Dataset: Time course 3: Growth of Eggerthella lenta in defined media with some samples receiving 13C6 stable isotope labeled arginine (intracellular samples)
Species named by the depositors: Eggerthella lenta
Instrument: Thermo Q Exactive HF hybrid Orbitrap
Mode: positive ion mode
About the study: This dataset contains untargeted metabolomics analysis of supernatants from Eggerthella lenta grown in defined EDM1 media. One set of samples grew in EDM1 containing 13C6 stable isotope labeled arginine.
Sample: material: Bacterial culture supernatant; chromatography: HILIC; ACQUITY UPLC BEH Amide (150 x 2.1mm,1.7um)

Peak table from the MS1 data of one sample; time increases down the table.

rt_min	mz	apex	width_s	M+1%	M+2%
2.46	141.9693	6.5e4	6	-	-
2.46	183.0012	6.3e4	14	-	-
2.46	234.1153	5.9e4	22	-	-
2.46	99.9693	5.8e4	11	-	-
2.46	74.0848	5.7e4	14	-	-
2.46	200.0746	5.1e4	19	-	-
2.46	105.0700	4.8e4	10	-	-
2.46	309.8953	3.6e4	11	-	-
2.46	195.3984	3.6e4	7	-	-
2.47	215.1049	1.0e5	5	-	-
2.47	90.5071	4.1e4	8	-	-
2.48	272.2951	2.7e5	5	15	-
2.48	146.9731	6.4e4	2	-	-
2.48	183.0324	5.3e4	17	-	-
2.48	122.9640	3.2e4	5	-	-
2.49	96.9611	1.3e5	16	-	-
2.49	217.0980	5.0e4	8	-	-
2.49	194.1181	5.0e4	23	-	-
2.49	178.0355	4.3e4	19	-	-
2.49	73.0891	3.9e4	7	-	-
2.49	106.9573	3.7e4	8	-	-
2.49	390.7981	2.9e4	4	-	-
2.49	438.3791	4.5e4	9	-	-
2.49	277.8605	4.3e4	4	-	-
2.49	213.1972	4.1e4	9	-	-
2.49	300.2023	3.8e4	13	-	-
2.49	110.0603	3.6e4	7	-	-
2.49	336.3112	3.1e4	11	-	-
2.50	111.0204	2.3e5	57	-	-
2.50	316.3212	1.1e5	4	-	-
2.50	196.1547	9.1e4	10	-	-
2.50	214.2046	4.6e4	16	-	-
2.50	424.3636	3.5e4	5	-	-
2.52	214.9775	7.1e4	9	-	-
2.52	140.9667	5.6e4	5	-	-
2.52	135.1018	3.7e4	8	-	-
2.52	145.9892	3.1e4	6	-	-
2.53	214.0600	1.1e5	18	-	-
2.53	198.1962	8.9e4	5	-	-
2.53	246.2429	8.1e4	9	-	-
